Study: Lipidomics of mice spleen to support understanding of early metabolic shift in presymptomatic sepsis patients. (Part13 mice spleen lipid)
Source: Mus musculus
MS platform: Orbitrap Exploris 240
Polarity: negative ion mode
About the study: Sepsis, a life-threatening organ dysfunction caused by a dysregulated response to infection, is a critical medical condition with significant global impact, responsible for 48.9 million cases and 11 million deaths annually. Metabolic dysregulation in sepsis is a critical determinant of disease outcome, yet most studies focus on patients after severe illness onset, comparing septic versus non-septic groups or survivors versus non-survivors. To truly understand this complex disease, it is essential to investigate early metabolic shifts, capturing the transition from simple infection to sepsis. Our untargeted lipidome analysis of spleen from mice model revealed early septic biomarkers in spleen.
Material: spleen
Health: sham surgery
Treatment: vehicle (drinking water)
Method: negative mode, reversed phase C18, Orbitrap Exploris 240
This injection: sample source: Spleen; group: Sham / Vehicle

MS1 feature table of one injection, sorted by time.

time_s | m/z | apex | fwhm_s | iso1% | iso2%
130 | 291.200 | 2.6e5 | 5 | 22 | -
130 | 293.179 | 2.2e5 | 4 | - | -
130 | 785.426 | 2.0e5 | 3 | 74 | 107
130 | 309.174 | 1.9e5 | 5 | 16 | -
130 | 542.179 | 1.9e5 | 7 | 33 | -
130 | 305.215 | 1.5e5 | 5 | - | -
130 | 784.427 | 1.4e5 | 3 | - | -
130 | 375.275 | 1.3e5 | 3 | - | -
130 | 740.124 | 1.3e5 | 5 | - | -
130 | 725.494 | 1.3e5 | 3 | - | -
130 | 751.515 | 1.2e5 | 3 | - | -
130 | 781.427 | 1.2e5 | 3 | - | -
130 | 353.200 | 1.1e5 | 5 | - | -
130 | 1358.055 | 1.1e5 | 3 | 96 | -
130 | 997.810 | 1.1e5 | 3 | 55 | -
131 | 495.221 | 3.5e5 | 7 | - | -
131 | 320.886 | 1.9e5 | 9 | - | -
131 | 310.870 | 1.3e5 | 11 | - | -
131 | 378.858 | 1.1e5 | 8 | - | -
131 | 643.184 | 9.9e4 | 5 | - | -
132 | 248.900 | 2.0e5 | 7 | - | -
132 | 513.226 | 1.6e5 | 7 | 28 | -
132 | 373.045 | 1.3e5 | 9 | - | -
132 | 803.397 | 3.4e5 | 5 | 58 | 65
132 | 372.901 | 2.7e5 | 33 | - | -
132 | 801.400 | 2.3e5 | 5 | - | -
132 | 802.400 | 1.9e5 | 5 | - | -
132 | 207.976 | 1.5e5 | 16 | - | -
132 | 378.918 | 1.0e5 | 12 | - | -
133 | 464.163 | 7.1e5 | 8 | - | -
133 | 429.266 | 2.5e5 | 7 | - | -
134 | 303.233 | 7.2e5 | 3 | 22 | -
134 | 458.128 | 4.0e5 | 4 | 23 | -
134 | 452.139 | 2.4e5 | 5 | - | -
134 | 477.141 | 2.3e5 | 4 | 25 | -
134 | 300.026 | 1.9e5 | 3 | - | -
134 | 465.208 | 1.5e5 | 3 | 34 | -
134 | 301.023 | 1.2e5 | 3 | - | -
134 | 859.345 | 1.0e5 | 3 | - | -
134 | 239.949 | 9.9e4 | 9 | - | -
134 | 494.105 | 5.5e5 | 5 | 21 | 15
134 | 493.242 | 3.1e5 | 9 | - | -
134 | 584.078 | 2.9e5 | 3 | 42 | 35
134 | 464.074 | 2.0e5 | 4 | 25 | 90
134 | 489.246 | 1.7e5 | 5 | 27 | -
134 | 513.117 | 1.6e5 | 5 | 24 | 80
134 | 517.240 | 1.6e5 | 5 | 34 | -
134 | 561.055 | 1.3e5 | 3 | - | -
134 | 432.161 | 1.3e5 | 3 | - | -
134 | 717.104 | 1.2e5 | 4 | 48 | 54
134 | 488.116 | 1.2e5 | 4 | - | -
134 | 346.018 | 1.0e5 | 9 | - | -
135 | 635.075 | 7.7e5 | 3 | 60 | 28
135 | 655.976 | 3.7e5 | 3 | 59 | 63
135 | 666.005 | 2.0e5 | 3 | 66 | 37
135 | 474.103 | 1.2e5 | 4 | - | -
135 | 225.897 | 1.2e5 | 8 | - | -
135 | 680.057 | 1.0e5 | 5 | 61 | -
135 | 637.049 | 5.0e5 | 4 | 55 | 32
135 | 299.002 | 2.4e5 | 40 | - | -
135 | 707.076 | 2.0e5 | 3 | 60 | 66
135 | 734.095 | 1.8e5 | 3 | 74 | 47
135 | 591.118 | 1.6e5 | 3 | 27 | 36
135 | 816.021 | 1.4e5 | 4 | 59 | 54
136 | 447.064 | 4.1e5 | 6 | 38 | 27
136 | 785.092 | 4.1e5 | 3 | 70 | -
136 | 217.866 | 1.7e5 | 7 | - | -
136 | 645.947 | 1.3e5 | 4 | 52 | 102
136 | 502.137 | 1.2e5 | 7 | - | -
137 | 787.064 | 3.0e5 | 4 | 71 | 58
137 | 805.993 | 2.6e5 | 4 | 61 | 72
137 | 682.035 | 1.6e5 | 3 | - | -
137 | 257.819 | 1.3e5 | 5 | - | -
137 | 255.822 | 1.3e5 | 5 | - | -
137 | 683.059 | 1.1e5 | 3 | - | -
137 | 229.874 | 1.1e5 | 6 | - | -
137 | 210.950 | 7.6e5 | 8 | - | -
137 | 653.079 | 4.9e5 | 4 | 55 | 42
137 | 672.005 | 4.0e5 | 3 | 50 | 66
137 | 663.973 | 1.4e5 | 3 | - | -
137 | 204.974 | 1.2e5 | 5 | - | -
138 | 256.955 | 6.1e5 | 9 | - | -
139 | 494.245 | 1.0e5 | 9 | - | -
139 | 632.001 | 1.4e5 | 4 | - | -
140 | 619.016 | 3.9e5 | 7 | 57 | 26
140 | 634.001 | 2.2e5 | 4 | - | -
140 | 640.017 | 1.3e5 | 7 | - | -
141 | 389.076 | 7.3e5 | 7 | 34 | -
141 | 623.954 | 5.6e5 | 4 | 31 | 25
141 | 464.315 | 5.4e5 | 5 | - | -
141 | 645.991 | 5.3e5 | 5 | 59 | 63
141 | 1014.125 | 4.9e5 | 3 | 47 | 43
141 | 627.067 | 4.7e5 | 5 | 54 | -
141 | 203.074 | 4.0e5 | 5 | - | -
141 | 591.137 | 3.9e5 | 5 | 45 | -
141 | 593.097 | 3.5e5 | 5 | - | -
141 | 621.957 | 3.5e5 | 4 | 52 | -
141 | 656.020 | 2.9e5 | 5 | 35 | -
141 | 201.071 | 2.9e5 | 3 | - | -
141 | 612.058 | 2.4e5 | 3 | - | -
141 | 635.001 | 2.3e5 | 5 | - | -
141 | 570.846 | 2.3e5 | 28 | - | -
141 | 633.000 | 2.0e5 | 4 | - | -
141 | 604.043 | 1.8e5 | 5 | - | -
141 | 255.770 | 1.8e5 | 5 | - | -
141 | 688.039 | 1.7e5 | 5 | - | -
141 | 553.084 | 1.5e5 | 3 | - | -
141 | 316.887 | 1.4e5 | 7 | - | -
141 | 594.014 | 6.5e5 | 5 | 49 | -
141 | 583.985 | 6.3e5 | 4 | 53 | -
141 | 551.012 | 4.0e5 | 4 | 31 | 66
141 | 544.038 | 3.9e5 | 5 | - | -
141 | 645.072 | 3.8e5 | 4 | 58 | -
141 | 1012.127 | 3.7e5 | 5 | 89 | -
141 | 417.071 | 3.1e5 | 5 | - | -
141 | 663.997 | 2.6e5 | 5 | - | -
141 | 610.062 | 1.9e5 | 5 | - | -
141 | 620.093 | 1.7e5 | 5 | - | -
141 | 418.073 | 1.6e5 | 4 | - | -
141 | 636.002 | 1.6e5 | 3 | - | -
141 | 227.493 | 1.2e5 | 5 | - | -
141 | 630.994 | 1.0e5 | 7 | - | -
141 | 787.318 | 1.0e5 | 4 | - | -
142 | 533.118 | 5.7e5 | 5 | 44 | 37
142 | 621.092 | 2.6e5 | 5 | 62 | -
142 | 551.147 | 1.7e5 | 5 | - | -
142 | 561.040 | 1.5e5 | 5 | - | -
142 | 310.870 | 1.2e5 | 6 | - | -
143 | 811.319 | 7.2e5 | 4 | 66 | 41
143 | 629.065 | 1.7e5 | 5 | - | -
143 | 294.885 | 1.5e5 | 25 | - | -
143 | 674.026 | 1.2e5 | 5 | - | -
143 | 391.074 | 1.0e5 | 7 | - | -
143 | 442.071 | 2.9e5 | 4 | - | -
143 | 440.074 | 2.8e5 | 3 | - | -
143 | 567.088 | 1.8e5 | 4 | - | -
143 | 1023.156 | 1.4e5 | 3 | 64 | -
143 | 234.761 | 1.2e5 | 32 | - | -
144 | 492.109 | 1.4e5 | 30 | - | -
145 | 671.099 | 7.0e5 | 4 | 64 | 53
145 | 717.105 | 3.8e5 | 3 | - | -
145 | 718.105 | 3.0e5 | 3 | - | -
145 | 652.044 | 2.5e5 | 4 | 42 | 29
145 | 785.093 | 2.5e5 | 3 | - | -
145 | 719.103 | 2.3e5 | 3 | 40 | -
145 | 786.093 | 2.1e5 | 3 | - | -
145 | 707.075 | 1.4e5 | 3 | - | -
145 | 656.067 | 1.4e5 | 4 | 52 | -
145 | 709.075 | 1.3e5 | 3 | 62 | -
145 | 734.094 | 1.1e5 | 3 | - | -
145 | 857.324 | 1.1e5 | 3 | - | -
145 | 651.104 | 7.9e5 | 5 | 50 | 33
145 | 595.096 | 5.4e5 | 5 | 41 | 30
145 | 787.065 | 4.6e5 | 4 | 68 | 50
145 | 670.028 | 4.5e5 | 4 | 57 | 71
145 | 635.980 | 3.3e5 | 4 | 29 | -
145 | 797.962 | 2.9e5 | 4 | 57 | 32
145 | 805.992 | 2.8e5 | 3 | 72 | 71
145 | 795.964 | 2.5e5 | 4 | 60 | -
145 | 680.057 | 1.9e5 | 5 | 51 | 38
145 | 691.997 | 1.1e5 | 3 | - | -
146 | 660.000 | 2.7e5 | 4 | 54 | 87
148 | 303.939 | 1.0e5 | 29 | - | -
150 | 547.092 | 2.1e5 | 8 | - | -
151 | 228.960 | 1.1e5 | 29 | - | -
151 | 419.180 | 1.8e5 | 4 | 26 | -
156 | 607.060 | 2.6e5 | 5 | 47 | 31
156 | 615.955 | 1.1e5 | 4 | 39 | 81
156 | 625.984 | 1.1e5 | 5 | 45 | 54
158 | 341.049 | 2.7e5 | 32 | - | -
158 | 468.150 | 2.0e5 | 4 | 27 | 54
158 | 506.123 | 1.5e5 | 4 | - | -
158 | 547.092 | 1.0e5 | 5 | - | -
158 | 352.853 | 7.1e5 | 3 | - | -
158 | 221.025 | 5.0e5 | 29 | 8 | -
158 | 225.897 | 3.8e5 | 3 | - | -
158 | 239.949 | 3.3e5 | 3 | - | -
158 | 680.057 | 3.0e5 | 3 | 59 | 38
158 | 215.868 | 2.8e5 | 31 | - | -
158 | 217.866 | 2.2e5 | 30 | - | -
158 | 231.931 | 2.0e5 | 3 | - | -
158 | 205.988 | 1.7e5 | 3 | - | -
158 | 636.013 | 1.4e5 | 3 | - | -
158 | 229.920 | 1.4e5 | 30 | - | -
158 | 229.874 | 1.4e5 | 30 | - | -
158 | 227.894 | 1.3e5 | 3 | - | -
158 | 239.903 | 1.3e5 | 3 | - | -
158 | 502.138 | 1.2e5 | 29 | 27 | -
158 | 252.997 | 1.2e5 | 29 | - | -
158 | 606.038 | 1.1e5 | 5 | - | -
158 | 512.166 | 1.0e5 | 18 | 27 | 33
158 | 231.917 | 9.9e4 | 31 | - | -
158 | 346.018 | 9.9e4 | 30 | - | -
160 | 671.099 | 1.3e5 | 4 | 65 | 44
162 | 465.304 | 3.9e5 | 5 | 28 | -
162 | 207.837 | 3.5e5 | 31 | - | -
167 | 257.819 | 1.7e5 | 29 | - | -
167 | 255.822 | 1.9e5 | 29 | - | -
168 | 221.842 | 4.1e5 | 29 | - | -
168 | 651.104 | 3.6e5 | 6 | 47 | 32
168 | 670.028 | 2.3e5 | 6 | 51 | 70
168 | 419.180 | 1.5e5 | 4 | 24 | -
169 | 261.892 | 1.3e5 | 29 | - | -
170 | 219.845 | 6.4e5 | 29 | - | -
170 | 205.840 | 3.5e5 | 29 | - | -
171 | 232.764 | 1.5e5 | 44 | - | -
171 | 204.974 | 1.4e5 | 30 | - | -
171 | 209.834 | 1.3e5 | 28 | - | -
173 | 775.989 | 2.3e5 | 7 | - | -
174 | 203.087 | 7.8e5 | 5 | - | -
174 | 796.028 | 6.9e5 | 7 | - | -
174 | 757.026 | 5.7e5 | 8 | 66 | 88
174 | 772.993 | 5.6e5 | 7 | - | -
174 | 769.128 | 4.0e5 | 7 | - | -
174 | 732.023 | 3.5e5 | 8 | 70 | -
174 | 741.136 | 3.2e5 | 8 | - | -
174 | 794.110 | 3.2e5 | 7 | - | -
174 | 771.129 | 2.5e5 | 4 | - | -
174 | 201.071 | 2.5e5 | 6 | - | -
174 | 836.075 | 1.5e5 | 8 | - | -
175 | 794.030 | 7.5e5 | 8 | - | -
175 | 697.127 | 3.4e5 | 7 | - | -
175 | 203.074 | 2.4e5 | 6 | - | -
175 | 1331.208 | 1.4e5 | 4 | 109 | -
175 | 782.036 | 1.3e5 | 8 | - | -
175 | 778.027 | 1.2e5 | 7 | - | -
175 | 723.144 | 1.1e5 | 7 | - | -
175 | 257.768 | 1.1e5 | 7 | - | -
175 | 775.104 | 6.5e5 | 7 | 57 | -
175 | 635.150 | 4.7e5 | 5 | - | -
175 | 699.124 | 3.8e5 | 7 | - | -
175 | 804.058 | 3.3e5 | 7 | 69 | -
175 | 636.151 | 3.3e5 | 5 | - | -
175 | 689.137 | 3.1e5 | 5 | 44 | 45
175 | 698.128 | 2.7e5 | 5 | - | -
175 | 743.052 | 2.6e5 | 7 | - | -
175 | 738.082 | 2.6e5 | 5 | - | -
175 | 783.037 | 2.4e5 | 5 | - | -
175 | 672.149 | 2.3e5 | 5 | - | -
175 | 700.050 | 2.1e5 | 5 | 66 | -
175 | 1270.228 | 1.8e5 | 4 | 83 | -
175 | 673.149 | 1.8e5 | 5 | - | -
175 | 812.033 | 1.7e5 | 8 | - | -
175 | 752.080 | 1.6e5 | 8 | - | -
175 | 822.064 | 1.6e5 | 7 | - | -
175 | 255.770 | 1.6e5 | 5 | - | -
175 | 743.134 | 1.5e5 | 7 | - | -
175 | 316.887 | 1.2e5 | 8 | - | -
175 | 230.766 | 1.1e5 | 3 | - | -
175 | 593.122 | 1.0e5 | 8 | - | -
176 | 240.059 | 7.2e5 | 4 | - | -
176 | 298.047 | 6.5e5 | 4 | - | -
176 | 241.057 | 5.6e5 | 5 | - | -
176 | 793.109 | 4.1e5 | 7 | - | -
176 | 224.027 | 4.0e5 | 5 | - | -
176 | 225.025 | 3.6e5 | 4 | - | -
176 | 299.044 | 3.4e5 | 4 | - | -
176 | 680.158 | 3.4e5 | 4 | - | -
176 | 755.040 | 2.4e5 | 5 | - | -
176 | 1333.207 | 2.4e5 | 4 | 58 | -
176 | 637.150 | 2.3e5 | 4 | - | -
176 | 317.072 | 2.0e5 | 4 | - | -
176 | 753.042 | 2.0e5 | 6 | - | -
176 | 741.012 | 1.9e5 | 7 | 50 | -
176 | 768.051 | 1.8e5 | 8 | - | -
176 | 795.107 | 1.7e5 | 7 | - | -
176 | 716.156 | 1.7e5 | 5 | - | -
176 | 780.031 | 1.4e5 | 8 | - | -
176 | 770.038 | 1.3e5 | 5 | - | -
176 | 638.833 | 1.1e5 | 29 | - | -
177 | 769.995 | 6.9e5 | 7 | 60 | -
177 | 773.990 | 6.7e5 | 7 | 45 | -
177 | 709.077 | 3.1e5 | 4 | - | -
177 | 700.125 | 2.9e5 | 7 | 57 | -
177 | 699.049 | 2.9e5 | 4 | - | -
177 | 797.027 | 2.8e5 | 7 | 72 | -
177 | 502.859 | 2.5e5 | 12 | - | -
177 | 769.045 | 1.8e5 | 7 | - | -
177 | 359.083 | 1.5e5 | 5 | - | -
177 | 321.904 | 1.5e5 | 55 | - | -
177 | 795.032 | 4.0e5 | 8 | - | -
177 | 777.104 | 3.8e5 | 6 | 37 | -
177 | 570.846 | 2.7e5 | 12 | - | -
177 | 767.153 | 2.1e5 | 7 | - | -
177 | 739.082 | 1.6e5 | 5 | 71 | -
177 | 742.135 | 1.6e5 | 7 | - | -
178 | 742.051 | 3.9e5 | 7 | - | -
178 | 770.130 | 2.4e5 | 7 | - | -
178 | 725.039 | 1.3e5 | 3 | - | -
178 | 784.038 | 1.2e5 | 3 | 75 | -
178 | 779.032 | 1.1e5 | 3 | - | -
178 | 781.035 | 1.5e5 | 8 | - | -
179 | 991.418 | 3.2e5 | 3 | 63 | 53
179 | 767.052 | 2.0e5 | 8 | - | -
180 | 745.115 | 2.3e5 | 6 | - | -
180 | 711.071 | 1.5e5 | 7 | 65 | -
180 | 473.270 | 8.1e5 | 4 | 24 | -
180 | 518.143 | 7.3e5 | 4 | 28 | 109
180 | 502.223 | 5.2e5 | 5 | 28 | -
180 | 445.275 | 3.5e5 | 3 | 24 | -
180 | 505.172 | 2.4e5 | 4 | 28 | -
180 | 522.136 | 2.1e5 | 4 | 33 | -
180 | 631.078 | 1.5e5 | 5 | 37 | 58
180 | 747.114 | 1.4e5 | 6 | 58 | -
180 | 570.210 | 1.4e5 | 4 | - | -
180 | 954.282 | 1.4e5 | 5 | 66 | 94
180 | 935.356 | 1.3e5 | 6 | 75 | -
180 | 655.068 | 1.0e5 | 6 | - | -
181 | 486.159 | 2.3e5 | 4 | 32 | -
181 | 457.298 | 1.6e5 | 5 | 24 | -
181 | 480.170 | 1.5e5 | 3 | - | -
181 | 505.051 | 1.5e5 | 4 | 49 | 31
182 | 384.161 | 3.1e5 | 5 | 23 | -
182 | 374.132 | 1.9e5 | 5 | 30 | 42
182 | 393.277 | 1.2e5 | 4 | - | -
182 | 641.107 | 2.8e5 | 3 | 56 | -
182 | 421.226 | 2.4e5 | 5 | - | -
182 | 355.158 | 2.2e5 | 4 | - | -
182 | 467.190 | 1.8e5 | 5 | 26 | -
182 | 373.045 | 1.7e5 | 5 | - | -
182 | 476.086 | 1.5e5 | 5 | 19 | 57
182 | 426.103 | 1.3e5 | 5 | - | -
182 | 299.026 | 1.1e5 | 7 | - | -
182 | 594.395 | 1.0e5 | 3 | 39 | -
183 | 416.074 | 7.0e5 | 5 | 18 | 85
183 | 420.068 | 1.7e5 | 5 | 25 | -
183 | 221.889 | 1.2e5 | 7 | - | -
184 | 219.892 | 1.2e5 | 6 | - | -
185 | 735.019 | 3.6e5 | 3 | - | -
185 | 221.842 | 3.1e5 | 9 | - | -
185 | 207.837 | 2.2e5 | 5 | - | -
185 | 205.840 | 2.1e5 | 5 | - | -
185 | 341.049 | 1.7e5 | 4 | - | -
185 | 255.822 | 1.4e5 | 5 | - | -
185 | 492.108 | 1.3e5 | 8 | 23 | 70
185 | 257.819 | 1.2e5 | 9 | - | -
186 | 210.950 | 5.3e5 | 10 | - | -
186 | 219.845 | 5.2e5 | 9 | - | -
186 | 299.002 | 1.9e5 | 5 | - | -
186 | 215.868 | 1.8e5 | 7 | - | -
186 | 502.137 | 1.5e5 | 8 | 28 | 58
186 | 217.865 | 1.1e5 | 7 | - | -
186 | 651.100 | 1.1e5 | 3 | 55 | -
186 | 261.892 | 1.1e5 | 4 | - | -
186 | 522.136 | 4.6e5 | 3 | 26 | -
186 | 493.242 | 3.8e5 | 5 | 30 | -
186 | 541.148 | 1.9e5 | 4 | - | -
186 | 545.272 | 1.1e5 | 2 | - | -
186 | 225.897 | 1.0e5 | 9 | - | -
187 | 746.118 | 4.0e5 | 3 | 75 | 35
187 | 297.047 | 3.3e5 | 8 | - | -
187 | 486.159 | 2.6e5 | 3 | - | -
187 | 480.170 | 2.0e5 | 3 | - | -
187 | 505.172 | 1.6e5 | 3 | - | -
188 | 745.117 | 5.0e5 | 3 | - | -
188 | 655.068 | 3.4e5 | 4 | 55 | 57
188 | 475.276 | 1.2e5 | 6 | - | -
188 | 632.181 | 4.8e5 | 5 | 32 | -
188 | 457.226 | 4.5e5 | 5 | 29 | 6
188 | 523.252 | 2.5e5 | 7 | - | -
188 | 768.155 | 1.9e5 | 5 | - | -
188 | 507.121 | 1.3e5 | 12 | - | -
188 | 762.139 | 1.2e5 | 6 | - | -
188 | 830.127 | 9.9e4 | 6 | 37 | -
189 | 297.153 | 8.4e5 | 5 | 16 | -
189 | 502.223 | 6.6e5 | 5 | 26 | -
189 | 265.148 | 6.0e5 | 4 | 10 | 5
189 | 791.582 | 5.9e5 | 3 | 40 | 14
189 | 403.306 | 5.1e5 | 3 | 20 | -
189 | 277.184 | 5.0e5 | 5 | 17 | -
189 | 291.200 | 4.4e5 | 5 | 15 | -
189 | 288.936 | 4.2e5 | 9 | 19 | 13
189 | 570.211 | 3.8e5 | 7 | 31 | -
189 | 440.889 | 3.7e5 | 11 | 8 | -
189 | 843.489 | 3.3e5 | 3 | 46 | 53
189 | 293.179 | 3.1e5 | 5 | 20 | -
189 | 309.174 | 2.9e5 | 5 | 16 | -
189 | 305.216 | 2.8e5 | 4 | 24 | -
189 | 248.900 | 2.8e5 | 6 | - | -
189 | 841.488 | 2.7e5 | 3 | 78 | -
189 | 739.566 | 2.7e5 | 5 | 41 | -
189 | 840.488 | 2.7e5 | 3 | - | -
189 | 772.453 | 2.6e5 | 3 | 39 | -
189 | 281.248 | 2.6e5 | 3 | - | -
189 | 807.577 | 2.2e5 | 3 | - | -
189 | 781.556 | 2.0e5 | 3 | 51 | 48
189 | 508.876 | 1.9e5 | 18 | - | -
189 | 1081.903 | 1.8e5 | 3 | 83 | -
189 | 837.489 | 1.7e5 | 3 | 60 | 72
189 | 353.200 | 1.7e5 | 5 | 28 | -
189 | 790.586 | 1.7e5 | 3 | - | -
189 | 337.205 | 1.7e5 | 4 | - | -
189 | 377.272 | 1.4e5 | 7 | - | -
189 | 603.228 | 1.4e5 | 5 | 40 | -
189 | 491.359 | 1.3e5 | 6 | 46 | -
189 | 519.186 | 1.3e5 | 4 | - | -
189 | 456.862 | 1.2e5 | 6 | - | -
189 | 717.105 | 1.2e5 | 5 | 65 | 66
189 | 638.198 | 1.1e5 | 5 | - | -
189 | 732.065 | 1.1e5 | 4 | - | -
